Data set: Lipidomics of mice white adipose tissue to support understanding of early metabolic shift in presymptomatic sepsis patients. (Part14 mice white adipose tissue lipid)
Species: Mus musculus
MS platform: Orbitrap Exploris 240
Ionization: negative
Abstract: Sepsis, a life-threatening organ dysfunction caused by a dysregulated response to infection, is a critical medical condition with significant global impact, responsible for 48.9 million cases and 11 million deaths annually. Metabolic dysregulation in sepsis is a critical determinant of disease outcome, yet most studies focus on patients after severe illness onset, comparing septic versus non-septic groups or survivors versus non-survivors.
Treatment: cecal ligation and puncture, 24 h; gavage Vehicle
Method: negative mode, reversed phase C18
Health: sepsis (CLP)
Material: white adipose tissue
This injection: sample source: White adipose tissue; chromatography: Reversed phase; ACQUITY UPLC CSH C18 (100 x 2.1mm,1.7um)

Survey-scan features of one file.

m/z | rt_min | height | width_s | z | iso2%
684.450 | 6.36 | 3.4e5 | 5 | 1 | -
695.339 | 6.36 | 3.4e5 | 6 | 1 | 60
689.305 | 6.36 | 2.7e5 | 5 | 1 | -
583.451 | 6.36 | 2.2e5 | 6 | 1 | -
879.129 | 6.36 | 2.0e5 | 8 | - | -
664.454 | 6.36 | 2.0e5 | 5 | - | -
967.173 | 6.36 | 1.8e5 | 8 | 1 | 76
786.512 | 6.36 | 1.8e5 | 5 | - | -
808.549 | 6.37 | 5.5e5 | 21 | 1 | -
563.445 | 6.38 | 5.2e5 | 6 | - | -
712.492 | 6.38 | 4.5e5 | 8 | 1 | -
686.438 | 6.38 | 3.5e5 | 8 | 1 | -
641.440 | 6.38 | 2.0e5 | 5 | - | -
877.130 | 6.40 | 2.4e5 | 11 | 1 | -
299.002 | 6.40 | 2.3e5 | 18 | - | -
748.408 | 6.41 | 2.1e5 | 7 | 1 | -
869.555 | 6.42 | 3.6e5 | 7 | 1 | -
339.200 | 6.42 | 2.0e5 | 11 | - | -
546.189 | 6.43 | 8.3e5 | 7 | 1 | 96
219.845 | 6.43 | 6.2e5 | 13 | - | -
221.843 | 6.43 | 4.2e5 | 11 | - | -
550.183 | 6.43 | 2.8e5 | 6 | 1 | -
591.329 | 6.43 | 1.9e5 | 6 | 1 | -
491.359 | 6.43 | 1.7e5 | 9 | - | -
492.109 | 6.43 | 1.7e5 | 12 | - | -
590.197 | 6.43 | 1.6e5 | 5 | - | -
856.532 | 6.43 | 1.6e5 | 8 | - | -
225.897 | 6.44 | 3.1e5 | 9 | - | -
207.976 | 6.44 | 2.0e5 | 17 | - | -
271.921 | 6.44 | 2.0e5 | 19 | - | -
656.466 | 6.45 | 5.7e5 | 12 | 1 | -
812.484 | 6.45 | 2.4e5 | 6 | 1 | -
512.166 | 6.45 | 2.4e5 | 10 | - | -
556.218 | 6.45 | 2.2e5 | 5 | 1 | 55
231.917 | 6.45 | 1.8e5 | 10 | - | -
708.493 | 6.45 | 1.8e5 | 7 | 1 | -
215.868 | 6.46 | 4.2e5 | 16 | - | -
205.840 | 6.46 | 3.2e5 | 18 | - | -
502.137 | 6.46 | 2.7e5 | 17 | - | -
504.135 | 6.46 | 1.9e5 | 16 | - | -
939.160 | 6.46 | 1.7e5 | 3 | 1 | -
874.454 | 6.46 | 1.7e5 | 6 | 1 | -
784.550 | 6.47 | 8.5e5 | 8 | 1 | -
863.163 | 6.47 | 8.3e5 | 8 | - | -
864.164 | 6.47 | 7.8e5 | 5 | 1 | 53
721.500 | 6.47 | 2.2e5 | 5 | - | -
736.491 | 6.48 | 2.9e5 | 5 | - | -
838.560 | 6.49 | 4.6e5 | 10 | - | -
789.580 | 6.49 | 3.3e5 | 3 | - | -
876.577 | 6.49 | 2.9e5 | 5 | 1 | -
931.149 | 6.49 | 2.4e5 | 5 | - | -
897.549 | 6.50 | 8.5e5 | 6 | 1 | -
842.146 | 6.50 | 4.8e5 | 6 | 1 | 56
860.537 | 6.50 | 2.4e5 | 3 | - | -
769.190 | 6.50 | 1.7e5 | 3 | - | -
808.037 | 6.51 | 9.0e5 | 4 | 1 | -
878.076 | 6.51 | 8.1e5 | 5 | - | -
759.537 | 6.51 | 7.2e5 | 8 | - | -
720.495 | 6.51 | 6.4e5 | 8 | - | -
732.518 | 6.51 | 6.0e5 | 7 | - | -
751.160 | 6.51 | 3.7e5 | 6 | - | -
810.035 | 6.53 | 1.1e6 | 4 | 1 | -
773.068 | 6.53 | 1.0e6 | 3 | 1 | 58
762.508 | 6.53 | 6.7e5 | 5 | 1 | -
754.177 | 6.53 | 5.1e5 | 3 | - | -
826.100 | 6.53 | 5.1e5 | 5 | - | -
827.100 | 6.53 | 5.0e5 | 4 | - | -
880.076 | 6.53 | 5.0e5 | 5 | - | -
839.562 | 6.53 | 2.4e5 | 6 | - | -
201.071 | 6.54 | 7.0e5 | 6 | - | -
930.502 | 6.55 | 6.5e5 | 7 | 1 | -
820.549 | 6.55 | 6.0e5 | 7 | - | -
879.076 | 6.55 | 5.1e5 | 6 | - | -
661.108 | 6.55 | 4.8e5 | 6 | 1 | 53
810.564 | 6.55 | 4.5e5 | 25 | - | -
686.476 | 6.55 | 4.3e5 | 6 | - | -
227.495 | 6.55 | 2.7e5 | 8 | - | -
595.057 | 6.56 | 9.8e5 | 6 | - | -
567.088 | 6.56 | 7.8e5 | 5 | 1 | -
203.074 | 6.56 | 7.8e5 | 6 | - | -
611.132 | 6.56 | 5.7e5 | 6 | 1 | -
227.493 | 6.56 | 4.2e5 | 5 | - | -
207.837 | 6.56 | 4.2e5 | 7 | - | -
998.490 | 6.56 | 4.1e5 | 6 | - | -
784.100 | 6.56 | 2.9e5 | 6 | - | -
812.482 | 6.56 | 2.5e5 | 6 | - | -
869.536 | 6.57 | 7.0e5 | 7 | - | -
936.517 | 6.57 | 3.3e5 | 4 | - | -
852.505 | 6.57 | 2.6e5 | 4 | - | -
682.482 | 6.58 | 4.8e5 | 10 | - | -
750.529 | 6.58 | 3.3e5 | 5 | - | -
803.105 | 6.59 | 7.9e5 | 6 | - | -
680.472 | 6.59 | 5.2e5 | 5 | 1 | -
880.213 | 6.59 | 3.1e5 | 12 | - | -
563.334 | 6.59 | 3.0e5 | 7 | - | -
991.471 | 6.59 | 2.4e5 | 3 | - | -
590.333 | 6.60 | 7.1e5 | 8 | - | -
790.515 | 6.60 | 5.5e5 | 7 | - | -
629.474 | 6.60 | 3.6e5 | 4 | - | -
612.485 | 6.60 | 3.2e5 | 5 | - | -
602.456 | 6.60 | 3.1e5 | 4 | - | -
231.918 | 6.60 | 2.8e5 | 9 | - | -
242.943 | 6.60 | 2.5e5 | 27 | - | -
842.412 | 6.60 | 2.5e5 | 7 | - | -
544.193 | 6.60 | 2.2e5 | 9 | - | -
522.195 | 6.60 | 2.0e5 | 18 | - | -
780.443 | 6.60 | 1.9e5 | 5 | - | -
215.868 | 6.61 | 9.4e5 | 10 | - | -
712.453 | 6.61 | 7.1e5 | 5 | 1 | -
217.866 | 6.61 | 5.9e5 | 11 | - | -
560.212 | 6.61 | 4.5e5 | 9 | 1 | -
229.921 | 6.61 | 4.0e5 | 14 | - | -
774.423 | 6.61 | 3.9e5 | 7 | 1 | -
227.894 | 6.61 | 3.4e5 | 9 | - | -
792.516 | 6.61 | 2.1e5 | 5 | - | -
940.576 | 6.61 | 1.6e5 | 5 | - | -
566.247 | 6.62 | 9.0e5 | 5 | 1 | 34
514.276 | 6.62 | 8.1e5 | 7 | 1 | -
486.280 | 6.62 | 7.3e5 | 3 | 1 | -
530.270 | 6.62 | 7.3e5 | 5 | 1 | -
339.200 | 6.62 | 6.0e5 | 7 | 1 | -
485.273 | 6.62 | 4.7e5 | 4 | - | -
609.258 | 6.62 | 4.5e5 | 6 | - | -
241.946 | 6.62 | 4.4e5 | 8 | - | -
806.440 | 6.62 | 4.3e5 | 5 | 1 | -
599.228 | 6.62 | 4.0e5 | 7 | - | -
545.346 | 6.62 | 2.9e5 | 5 | - | -
288.936 | 6.62 | 2.3e5 | 7 | - | -
624.305 | 6.62 | 2.1e5 | 5 | 1 | -
420.841 | 6.62 | 1.8e5 | 4 | - | -
608.258 | 6.62 | 1.6e5 | 5 | - | -
772.556 | 6.62 | 1.6e5 | 4 | - | -
624.206 | 6.62 | 1.5e5 | 5 | - | -
225.897 | 6.63 | 1.1e6 | 9 | - | -
531.350 | 6.63 | 1.1e6 | 5 | 1 | -
352.853 | 6.63 | 7.6e5 | 4 | - | -
205.988 | 6.63 | 5.8e5 | 5 | - | -
620.282 | 6.63 | 5.5e5 | 6 | 1 | -
887.671 | 6.63 | 4.6e5 | 4 | 1 | -
231.931 | 6.63 | 4.2e5 | 3 | - | -
575.357 | 6.63 | 3.8e5 | 5 | 1 | -
778.444 | 6.63 | 3.5e5 | 7 | 1 | -
530.353 | 6.63 | 3.2e5 | 4 | - | -
247.983 | 6.63 | 2.1e5 | 3 | - | -
604.220 | 6.63 | 2.1e5 | 5 | - | -
233.931 | 6.63 | 2.0e5 | 3 | - | -
574.361 | 6.63 | 1.7e5 | 3 | - | -
519.327 | 6.63 | 1.6e5 | 4 | - | -
685.378 | 6.63 | 1.6e5 | 4 | - | -
325.184 | 6.64 | 1.1e6 | 7 | 1 | -
311.169 | 6.64 | 1.1e6 | 7 | 1 | -
297.153 | 6.64 | 5.1e5 | 7 | 1 | -
265.148 | 6.64 | 3.6e5 | 6 | - | -
277.184 | 6.64 | 3.6e5 | 6 | - | -
931.678 | 6.64 | 3.5e5 | 7 | 1 | -
239.903 | 6.64 | 2.8e5 | 13 | - | -
343.994 | 6.64 | 2.2e5 | 9 | - | -
293.179 | 6.64 | 2.0e5 | 6 | - | -
309.174 | 6.64 | 1.9e5 | 6 | - | -
550.484 | 6.64 | 1.7e5 | 8 | - | -
586.461 | 6.66 | 9.4e5 | 6 | 1 | 37
596.489 | 6.66 | 6.4e5 | 8 | 1 | -
613.480 | 6.66 | 5.7e5 | 7 | 1 | -
603.224 | 6.66 | 3.6e5 | 7 | - | -
686.550 | 6.66 | 2.7e5 | 5 | 1 | 43
713.568 | 6.66 | 2.1e5 | 6 | 1 | -
696.575 | 6.66 | 1.9e5 | 7 | 1 | -
353.200 | 6.66 | 1.9e5 | 5 | - | -
695.406 | 6.66 | 1.5e5 | 8 | - | -
953.122 | 6.67 | 2.5e5 | 9 | - | -
856.455 | 6.68 | 8.9e5 | 6 | 1 | 15
828.461 | 6.68 | 5.8e5 | 7 | 1 | 69
892.427 | 6.68 | 4.7e5 | 7 | 1 | -
737.536 | 6.68 | 4.0e5 | 7 | 1 | 42
839.407 | 6.68 | 3.6e5 | 7 | 1 | -
955.120 | 6.68 | 1.8e5 | 9 | 1 | -
830.384 | 6.68 | 1.5e5 | 6 | 1 | 74
824.439 | 6.69 | 8.6e5 | 8 | - | -
764.560 | 6.69 | 2.8e5 | 7 | 1 | -
954.397 | 6.69 | 2.4e5 | 7 | 1 | -
512.166 | 6.69 | 2.4e5 | 29 | 1 | -
752.439 | 6.69 | 1.8e5 | 7 | 1 | -
799.527 | 6.69 | 1.6e5 | 8 | - | -
829.379 | 6.69 | 1.6e5 | 4 | - | -
894.547 | 6.69 | 1.5e5 | 11 | 1 | -
664.477 | 6.70 | 6.9e5 | 9 | 1 | 9
231.932 | 6.70 | 4.0e5 | 3 | - | -
1389.970 | 6.70 | 2.8e5 | 6 | 1 | 46
892.488 | 6.70 | 2.4e5 | 8 | 1 | 28
953.395 | 6.70 | 2.1e5 | 6 | - | -
792.449 | 6.70 | 1.7e5 | 6 | 1 | -
945.511 | 6.70 | 1.7e5 | 8 | 1 | -
811.568 | 6.70 | 1.6e5 | 18 | - | -
881.211 | 6.70 | 1.5e5 | 12 | - | -
763.472 | 6.71 | 6.3e5 | 8 | 1 | -
1397.048 | 6.71 | 4.1e5 | 5 | 1 | 36
831.460 | 6.71 | 1.5e5 | 7 | - | -
815.553 | 6.72 | 7.1e5 | 8 | 1 | -
825.443 | 6.72 | 3.8e5 | 8 | - | -
877.523 | 6.72 | 3.8e5 | 8 | 1 | -
676.477 | 6.72 | 2.5e5 | 5 | 1 | -
939.161 | 6.73 | 1.0e6 | 7 | 1 | 70
712.491 | 6.73 | 4.3e5 | 8 | 1 | 12
727.107 | 6.75 | 8.7e5 | 6 | 1 | 53
977.538 | 6.75 | 1.7e5 | 7 | 1 | -
1041.487 | 6.75 | 1.6e5 | 8 | 1 | 36
808.549 | 6.78 | 3.4e5 | 14 | - | -
867.549 | 6.78 | 1.8e5 | 11 | - | -
1110.475 | 6.78 | 1.6e5 | 9 | 1 | -
980.517 | 6.79 | 7.3e5 | 7 | 1 | 23
840.530 | 6.79 | 4.2e5 | 7 | 1 | 44
1048.504 | 6.79 | 2.9e5 | 8 | 1 | 28
986.534 | 6.79 | 2.4e5 | 8 | 1 | -
902.523 | 6.79 | 2.2e5 | 8 | - | -
1055.537 | 6.79 | 1.5e5 | 7 | 1 | 24
738.507 | 6.80 | 2.9e5 | 10 | 1 | -
934.522 | 6.80 | 1.8e5 | 9 | 1 | 36
784.511 | 6.81 | 2.3e5 | 8 | 1 | -
814.560 | 6.82 | 2.6e5 | 12 | - | -
762.508 | 6.83 | 2.6e5 | 10 | 1 | 22
803.104 | 6.84 | 8.6e5 | 9 | 1 | 67
880.486 | 6.85 | 2.0e5 | 8 | 1 | -
660.461 | 6.85 | 1.9e5 | 8 | 1 | -
801.126 | 6.85 | 1.8e5 | 16 | 1 | -
818.515 | 6.86 | 3.4e5 | 8 | 1 | 12
770.512 | 6.86 | 2.6e5 | 9 | 1 | 23
371.066 | 6.86 | 1.7e5 | 8 | - | -
732.496 | 6.87 | 6.1e5 | 10 | 1 | -
912.567 | 6.88 | 2.0e5 | 8 | 1 | -
809.553 | 6.90 | 1.6e5 | 14 | - | -
210.950 | 6.91 | 7.2e5 | 27 | - | -
885.549 | 6.91 | 6.2e5 | 9 | 1 | 18
722.503 | 6.91 | 5.1e5 | 12 | 1 | -
944.563 | 6.91 | 3.4e5 | 11 | 1 | 21
205.840 | 6.91 | 3.0e5 | 16 | - | -
271.921 | 6.91 | 1.5e5 | 18 | - | -
229.874 | 6.92 | 2.8e5 | 48 | - | -
207.837 | 6.93 | 2.9e5 | 15 | - | -
788.486 | 6.93 | 2.6e5 | 13 | 1 | -
502.138 | 6.94 | 2.6e5 | 16 | - | -
242.943 | 6.94 | 1.9e5 | 16 | - | -
664.333 | 6.94 | 1.6e5 | 7 | 1 | 56
682.481 | 6.95 | 3.8e5 | 8 | 1 | 12
850.454 | 6.95 | 2.0e5 | 16 | 1 | -
967.173 | 6.95 | 1.8e5 | 16 | - | -
1006.535 | 6.96 | 1.9e5 | 11 | - | -
261.892 | 6.96 | 1.7e5 | 15 | - | -
856.529 | 6.98 | 2.3e5 | 8 | 1 | -
745.500 | 6.98 | 2.1e5 | 8 | - | -
504.135 | 6.98 | 1.8e5 | 14 | - | -
968.175 | 6.98 | 1.7e5 | 14 | 1 | 58
219.845 | 6.99 | 6.1e5 | 14 | - | -
221.842 | 6.99 | 3.9e5 | 14 | - | -
746.537 | 7.00 | 9.7e5 | 8 | 1 | -
877.125 | 7.00 | 2.7e5 | 18 | 1 | 74
672.488 | 7.04 | 4.0e5 | 12 | - | -
722.535 | 7.04 | 3.3e5 | 7 | 1 | 11
738.468 | 7.04 | 2.2e5 | 8 | 1 | -
873.550 | 7.05 | 2.1e5 | 5 | 1 | -
800.440 | 7.05 | 1.7e5 | 8 | 1 | -
632.466 | 7.06 | 3.8e5 | 10 | 1 | -
297.047 | 7.07 | 3.3e5 | 22 | - | -
902.591 | 7.07 | 1.7e5 | 7 | 1 | -
784.550 | 7.08 | 2.9e5 | 15 | - | -
716.517 | 7.08 | 2.1e5 | 3 | - | -
896.477 | 7.08 | 1.6e5 | 11 | 1 | -
928.492 | 7.08 | 1.6e5 | 9 | - | -
796.549 | 7.09 | 6.9e5 | 7 | 1 | 22
974.489 | 7.09 | 5.3e5 | 12 | 1 | -
767.519 | 7.09 | 4.9e5 | 10 | - | -
967.471 | 7.09 | 3.8e5 | 10 | 1 | 17
1036.460 | 7.09 | 2.8e5 | 11 | 1 | -
1402.027 | 7.10 | 2.2e5 | 7 | - | -
1452.043 | 7.10 | 1.6e5 | 9 | - | -
890.523 | 7.11 | 2.8e5 | 10 | - | -
777.472 | 7.11 | 1.7e5 | 8 | - | -
202.079 | 7.12 | 1.1e6 | 18 | - | -
793.534 | 7.12 | 4.1e5 | 10 | 1 | 15
981.523 | 7.12 | 3.1e5 | 10 | 1 | -
766.516 | 7.13 | 1.1e6 | 9 | - | -
664.477 | 7.13 | 4.5e5 | 8 | 1 | -
768.515 | 7.13 | 4.1e5 | 10 | 1 | 25
550.484 | 7.13 | 4.1e5 | 7 | 1 | -
860.505 | 7.13 | 3.7e5 | 10 | 1 | -
586.461 | 7.13 | 2.4e5 | 9 | 1 | 32
1403.031 | 7.13 | 2.1e5 | 8 | 1 | -
922.475 | 7.13 | 2.0e5 | 9 | 1 | 56
695.406 | 7.13 | 1.7e5 | 7 | 1 | -
585.329 | 7.15 | 1.1e6 | 7 | 1 | 27
730.251 | 7.15 | 7.9e5 | 7 | 1 | 32
572.490 | 7.15 | 7.6e5 | 7 | 1 | -
863.162 | 7.15 | 4.2e5 | 7 | 1 | 75
526.483 | 7.15 | 2.0e5 | 7 | 1 | -
990.461 | 7.15 | 1.6e5 | 10 | - | -
916.146 | 7.16 | 7.7e5 | 6 | 1 | 54
887.193 | 7.16 | 5.1e5 | 7 | 1 | 68
828.506 | 7.16 | 5.0e5 | 10 | 1 | -
716.523 | 7.16 | 2.6e5 | 5 | 1 | -
371.066 | 7.16 | 2.1e5 | 20 | - | -
1042.476 | 7.16 | 1.7e5 | 10 | 1 | -
701.298 | 7.16 | 1.6e5 | 6 | 1 | -
817.157 | 7.17 | 6.5e5 | 8 | 1 | 54
912.518 | 7.17 | 4.8e5 | 10 | 1 | -
906.118 | 7.17 | 4.4e5 | 7 | 1 | 85
776.469 | 7.17 | 4.2e5 | 8 | - | -
493.242 | 7.17 | 4.1e5 | 77 | - | -
720.223 | 7.17 | 3.7e5 | 8 | 1 | 51
1464.042 | 7.17 | 2.0e5 | 6 | 1 | 58
891.528 | 7.17 | 2.0e5 | 10 | 1 | -
709.502 | 7.17 | 1.7e5 | 8 | 1 | -
938.517 | 7.17 | 1.6e5 | 9 | - | -
893.155 | 7.18 | 6.2e5 | 10 | - | -
727.107 | 7.18 | 3.2e5 | 8 | 1 | 49
640.477 | 7.18 | 3.0e5 | 7 | 1 | -
896.153 | 7.18 | 2.6e5 | 14 | 1 | -
554.479 | 7.19 | 9.4e5 | 7 | 1 | -
1035.458 | 7.19 | 2.1e5 | 11 | - | -
562.460 | 7.19 | 1.6e5 | 7 | 1 | 37
805.104 | 7.19 | 1.6e5 | 9 | 1 | -
800.484 | 7.19 | 1.6e5 | 7 | - | -
622.466 | 7.20 | 4.5e5 | 6 | 1 | -
803.104 | 7.20 | 2.0e5 | 10 | - | -
544.450 | 7.20 | 1.9e5 | 6 | 1 | 40
814.560 | 7.21 | 6.0e5 | 13 | 1 | -
894.156 | 7.21 | 5.6e5 | 10 | - | -
895.154 | 7.21 | 5.4e5 | 9 | - | -
1083.494 | 7.22 | 1.8e5 | 6 | 1 | -
953.536 | 7.23 | 8.1e5 | 7 | 1 | 18
738.507 | 7.23 | 6.0e5 | 12 | 1 | 12
1015.507 | 7.23 | 5.1e5 | 7 | 1 | -
861.552 | 7.23 | 4.5e5 | 8 | 1 | 17
804.106 | 7.23 | 1.6e5 | 9 | - | -
588.477 | 7.25 | 1.6e5 | 7 | 1 | 38
666.493 | 7.27 | 5.1e5 | 6 | 1 | 12
1024.504 | 7.27 | 3.2e5 | 8 | 1 | 19
910.522 | 7.27 | 2.2e5 | 9 | 1 | -
1085.475 | 7.27 | 1.6e5 | 7 | 1 | 43
598.505 | 7.28 | 6.5e5 | 7 | 1 | 10
816.530 | 7.28 | 5.8e5 | 8 | 1 | 40
748.552 | 7.28 | 3.9e5 | 9 | 1 | -
962.533 | 7.28 | 2.7e5 | 9 | - | -
830.494 | 7.28 | 2.6e5 | 9 | 1 | -
1017.485 | 7.28 | 2.2e5 | 9 | 1 | 19
1031.538 | 7.28 | 1.8e5 | 9 | - | -
892.464 | 7.28 | 1.7e5 | 9 | 1 | -
956.517 | 7.29 | 8.9e5 | 9 | 1 | 17
843.549 | 7.29 | 2.3e5 | 9 | - | -
878.524 | 7.29 | 2.3e5 | 9 | 1 | -
940.539 | 7.30 | 2.0e5 | 10 | 1 | 33
491.359 | 7.31 | 2.6e5 | 82 | - | -
912.571 | 7.31 | 2.1e5 | 8 | 1 | -
652.476 | 7.33 | 6.0e5 | 8 | 1 | 7
538.484 | 7.33 | 4.2e5 | 7 | 1 | -
574.460 | 7.33 | 3.2e5 | 7 | 1 | 39
911.569 | 7.34 | 3.8e5 | 8 | - | -
855.525 | 7.34 | 1.6e5 | 9 | - | -
721.500 | 7.35 | 1.2e6 | 16 | - | -
738.468 | 7.35 | 2.5e5 | 16 | - | -
683.406 | 7.35 | 2.0e5 | 5 | 1 | -
800.438 | 7.35 | 1.8e5 | 13 | - | -
786.564 | 7.35 | 1.6e5 | 34 | - | -
784.549 | 7.36 | 3.2e5 | 9 | 1 | -
1428.043 | 7.36 | 2.1e5 | 8 | 1 | 38
673.377 | 7.36 | 1.8e5 | 7 | 1 | 41
1008.539 | 7.36 | 1.7e5 | 10 | - | -
632.466 | 7.39 | 6.1e5 | 9 | 1 | 9
802.658 | 7.39 | 2.1e5 | 11 | 1 | -
802.638 | 7.39 | 1.8e5 | 7 | - | -
934.523 | 7.39 | 1.8e5 | 8 | - | -
746.511 | 7.40 | 5.6e5 | 12 | - | -
723.512 | 7.41 | 1.5e5 | 12 | - | -
708.497 | 7.44 | 8.2e5 | 11 | 1 | -
766.514 | 7.44 | 1.7e5 | 10 | 1 | -
844.531 | 7.45 | 6.4e5 | 9 | - | -
749.582 | 7.46 | 9.4e5 | 9 | 1 | 17
983.536 | 7.46 | 1.6e5 | 11 | - | -
815.504 | 7.47 | 1.7e5 | 7 | - | -
896.188 | 7.49 | 6.0e5 | 7 | 1 | 77
920.562 | 7.49 | 4.2e5 | 12 | 1 | -
842.546 | 7.49 | 1.8e5 | 9 | - | -
903.154 | 7.51 | 4.1e5 | 6 | - | -
203.087 | 7.51 | 4.0e5 | 15 | - | -
982.533 | 7.51 | 3.6e5 | 10 | - | -
772.550 | 7.51 | 3.1e5 | 11 | 1 | -
924.078 | 7.51 | 2.9e5 | 7 | 1 | -
864.575 | 7.51 | 2.6e5 | 8 | - | -
922.074 | 7.51 | 2.6e5 | 8 | - | -
923.077 | 7.51 | 2.5e5 | 6 | - | -
962.080 | 7.51 | 2.5e5 | 7 | 1 | 65
203.082 | 7.51 | 1.8e5 | 13 | - | -
570.466 | 7.51 | 1.6e5 | 7 | 1 | 35
815.178 | 7.52 | 1.1e6 | 7 | 1 | -
861.552 | 7.52 | 7.3e5 | 9 | 1 | 14
893.155 | 7.52 | 6.1e5 | 8 | 1 | 71
744.562 | 7.52 | 5.6e5 | 7 | 1 | 13
953.121 | 7.52 | 4.7e5 | 8 | 1 | 76
904.154 | 7.52 | 3.9e5 | 6 | 1 | 44
653.088 | 7.52 | 3.1e5 | 8 | 1 | -
671.100 | 7.52 | 2.7e5 | 7 | - | -
859.185 | 7.52 | 2.6e5 | 6 | 1 | 79
